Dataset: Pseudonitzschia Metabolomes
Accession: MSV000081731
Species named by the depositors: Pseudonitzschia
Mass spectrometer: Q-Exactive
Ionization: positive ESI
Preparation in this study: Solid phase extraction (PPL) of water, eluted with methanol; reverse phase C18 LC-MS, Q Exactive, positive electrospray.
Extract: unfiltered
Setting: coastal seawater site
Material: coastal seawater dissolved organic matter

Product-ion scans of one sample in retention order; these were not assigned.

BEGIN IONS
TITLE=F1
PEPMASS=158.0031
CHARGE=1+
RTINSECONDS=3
78.9972 9
97.0076 45
106.9919 44
125.0024 100
130.0077 1
148.0184 2
158.0028 2
END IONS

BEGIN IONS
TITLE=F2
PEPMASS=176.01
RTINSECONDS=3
78.9973 5
82.0529 4
95.0606 3
97.0078 35
104.0087 2
106.9921 34
120.0238 3
122.0194 79
125.0027 100
130.0080 3
134.0712 2
135.0791 4
138.0343 2
148.0186 8
158.0033 23
166.0293 11
176.0136 15
END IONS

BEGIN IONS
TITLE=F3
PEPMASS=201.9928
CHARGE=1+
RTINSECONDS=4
78.9973 10
97.0078 85
102.0130 3
106.9922 1
120.0237 35
125.0027 2
130.0081 57
148.0187 100
150.9820 2
161.0822 2
166.0501 2
168.9924 4
178.9767 2
196.9877 2
END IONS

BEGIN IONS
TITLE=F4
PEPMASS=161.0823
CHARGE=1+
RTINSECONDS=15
79.0293 14
80.0496 2
81.0451 1
92.0496 10
93.0449 66
94.0401 2
94.0529 3
95.0605 21
96.0445 26
105.0450 2
105.0702 2
107.0606 6
108.0559 7
110.0606 2
111.0553 10
119.0341 2
119.0606 21
120.0558 96
121.0636 29
131.0203 1
133.0647 2
133.1012 2
134.0714 20
136.0510 6
137.0586 1
144.0563 2
146.0589 2
161.0827 100
END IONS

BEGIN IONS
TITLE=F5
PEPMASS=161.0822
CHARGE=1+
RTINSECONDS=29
78.0341 3
79.0294 10
79.0422 2
80.0498 4
81.0450 1
92.0496 9
93.0449 57
94.0401 1
94.0527 3
95.0605 18
96.0445 24
105.0450 4
105.0700 2
107.0605 6
108.0559 6
110.0602 4
111.0554 11
119.0605 21
120.0558 86
121.0398 3
121.0635 29
133.1015 1
134.0714 20
136.0508 4
137.0588 1
144.0560 3
146.0589 3
161.0826 100
END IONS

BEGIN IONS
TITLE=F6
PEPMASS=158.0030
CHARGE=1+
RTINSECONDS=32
78.9971 24
97.0076 47
106.9918 86
125.0024 100
130.0076 1
158.0028 3
END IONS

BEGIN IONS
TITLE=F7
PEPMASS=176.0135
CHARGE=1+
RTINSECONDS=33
78.9971 9
97.0075 34
106.9918 69
120.0235 1
125.0023 100
130.0076 3
148.0182 4
158.0027 29
176.0131 4
END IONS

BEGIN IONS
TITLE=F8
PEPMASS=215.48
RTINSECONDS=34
97.0079 1
106.9923 1
125.0026 2
146.0031 1
148.9881 1
156.9872 1
161.9793 2
164.9829 1
166.9713 2
170.9847 4
174.9666 1
175.9772 3
179.9899 14
184.9820 30
185.9604 2
189.9741 8
191.9604 3
192.9777 96
193.9875 6
194.9664 14
196.9628 4
196.9695 4
198.9794 50
203.9718 100
204.9736 2
210.9884 18
212.9771 18
END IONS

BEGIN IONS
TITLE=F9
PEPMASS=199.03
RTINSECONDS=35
78.9972 4
97.0077 20
106.9920 41
125.0025 100
130.0079 1
148.0186 2
158.0030 41
176.0135 26
END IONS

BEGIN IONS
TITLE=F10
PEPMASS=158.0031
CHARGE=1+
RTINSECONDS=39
78.9972 10
97.0076 47
106.9919 47
125.0024 100
130.0077 1
148.0184 2
158.0029 2
END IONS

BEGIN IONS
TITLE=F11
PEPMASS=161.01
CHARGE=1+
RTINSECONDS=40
78.9973 4
97.0077 20
102.0130 4
119.9792 2
120.0237 43
137.9898 100
138.0340 6
END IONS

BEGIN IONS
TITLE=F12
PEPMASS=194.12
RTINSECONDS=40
86.0967 1
97.0079 1
107.0493 3
133.0077 1
135.0442 43
148.0187 1
148.0760 1
151.0755 1
152.9392 1
156.9869 1
166.0288 1
171.0024 1
174.9852 1
175.1189 1
176.0705 1
176.1069 2
179.0937 1
189.0004 1
194.1179 100
END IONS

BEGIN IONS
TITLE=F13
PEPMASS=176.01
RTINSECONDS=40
78.9972 5
97.0077 26
106.9920 39
120.0237 1
125.0026 100
130.0079 2
148.0186 5
158.0031 23
166.0292 2
176.0136 15
END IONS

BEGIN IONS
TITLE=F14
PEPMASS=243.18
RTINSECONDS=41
102.0915 4
123.1169 2
166.9715 2
176.9501 1
178.9713 3
186.9345 7
194.9663 14
196.9610 3
204.9452 5
212.9327 2
214.9295 100
214.9722 3
218.9612 1
222.9612 6
228.9449 1
232.9401 25
240.9711 2
243.1819 2
END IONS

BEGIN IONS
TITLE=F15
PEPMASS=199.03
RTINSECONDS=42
78.9972 4
97.0077 19
106.9920 41
125.0026 100
130.0079 1
148.0186 2
158.0031 42
166.9713 1
176.0136 27
184.9375 3
END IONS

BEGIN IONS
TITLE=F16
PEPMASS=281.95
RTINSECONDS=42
94.0652 3
105.0700 4
107.0856 3
111.0805 2
132.0810 3
149.0964 12
151.0756 16
160.0759 5
176.1071 3
178.0865 21
184.9376 3
191.1067 9
194.1177 15
194.9664 12
212.9325 100
218.1180 3
222.1127 4
222.9614 13
224.0922 20
230.9430 21
235.9930 7
236.1285 42
240.1233 8
240.9274 43
247.9583 3
254.0033 4
258.9369 24
264.1229 3
END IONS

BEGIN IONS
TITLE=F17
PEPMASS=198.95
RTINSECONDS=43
78.9972 5
97.0076 20
106.9919 43
125.0025 100
130.0078 1
148.0185 2
158.0030 40
166.9713 1
176.0135 25
180.9868 1
184.9373 2
184.9694 1
198.9533 2
END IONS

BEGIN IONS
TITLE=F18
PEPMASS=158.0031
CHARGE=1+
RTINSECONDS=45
78.9972 19
97.0076 46
106.9919 71
125.0024 100
158.0028 2
END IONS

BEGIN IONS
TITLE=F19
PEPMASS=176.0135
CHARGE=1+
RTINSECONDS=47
78.9971 6
97.0075 28
106.9918 45
120.0235 1
125.0023 100
130.0076 2
148.0183 4
158.0027 24
166.0289 1
176.0132 12
END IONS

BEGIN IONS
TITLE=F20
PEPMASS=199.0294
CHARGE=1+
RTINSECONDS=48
78.9972 4
97.0077 19
106.9920 39
125.0026 100
130.0080 1
148.0186 2
158.0031 42
168.9748 1
174.9852 1
176.0135 27
184.9693 3
188.9734 1
END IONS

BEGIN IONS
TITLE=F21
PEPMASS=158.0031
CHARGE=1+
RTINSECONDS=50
78.9971 17
97.0075 44
106.9918 68
125.0024 100
158.0028 2
END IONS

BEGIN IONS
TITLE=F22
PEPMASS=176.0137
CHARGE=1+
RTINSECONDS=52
78.9971 6
97.0075 29
106.9918 47
120.0235 1
125.0023 100
130.0076 2
148.0183 4
158.0027 25
166.0289 1
176.0132 11
END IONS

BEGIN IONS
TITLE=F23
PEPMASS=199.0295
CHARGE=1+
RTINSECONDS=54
78.9972 4
97.0077 19
106.9920 41
125.0025 100
130.0078 1
148.0185 2
158.0030 42
176.0135 28
END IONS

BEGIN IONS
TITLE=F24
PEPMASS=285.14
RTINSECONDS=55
138.0552 8
152.0567 8
153.0600 8
185.0923 23
195.1124 8
197.0923 100
214.9714 7
224.1158 16
225.1240 17
226.1314 31
233.9608 13
239.1031 28
239.1401 20
241.0822 41
244.1312 8
247.9585 80
252.1110 29
256.9641 67
258.9578 20
261.9560 40
262.1188 9
267.1372 9
267.1660 9
270.1210 70
270.9611 70
273.9329 9
274.9510 11
282.9384 12
END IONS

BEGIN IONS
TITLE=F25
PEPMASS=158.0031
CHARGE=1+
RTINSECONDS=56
78.9971 20
97.0075 46
106.9918 72
125.0023 100
158.0028 2
END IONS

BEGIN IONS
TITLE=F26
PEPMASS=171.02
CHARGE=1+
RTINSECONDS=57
78.9972 10
89.0711 1
97.0077 80
102.0130 3
120.0236 46
130.0080 56
133.0076 5
135.0233 2
147.0234 5
148.0185 100
161.0389 2
171.0230 7
END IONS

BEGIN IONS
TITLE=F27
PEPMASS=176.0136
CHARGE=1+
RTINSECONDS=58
78.9971 6
97.0075 28
106.9918 46
120.0235 1
125.0023 100
130.0077 2
148.0183 4
158.0028 25
166.0289 1
176.0132 11
END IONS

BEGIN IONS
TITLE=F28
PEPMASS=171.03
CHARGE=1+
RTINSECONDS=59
78.9973 11
97.0077 80
102.0130 3
120.0237 48
130.0081 57
133.0077 1
147.0235 1
148.0186 100
END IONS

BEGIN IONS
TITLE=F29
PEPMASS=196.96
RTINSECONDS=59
97.0078 2
107.0854 3
120.0809 2
133.1014 3
135.1170 3
150.9765 4
154.9924 3
156.9868 5
158.9824 5
159.9847 4
161.0965 2
163.9974 1
164.9767 2
166.9714 14
168.9651 10
168.9774 2
168.9886 12
170.9817 2
173.9820 100
174.9843 1
176.9935 2
179.0818 4
179.1065 7
182.9872 11
184.9820 6
186.9773 32
194.9663 50
196.9625 59
END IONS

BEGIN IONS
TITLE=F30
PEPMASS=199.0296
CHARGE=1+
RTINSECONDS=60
78.9972 4
97.0077 19
106.9920 43
125.0026 100
130.0078 1
148.0186 2
158.0030 43
176.0135 26
END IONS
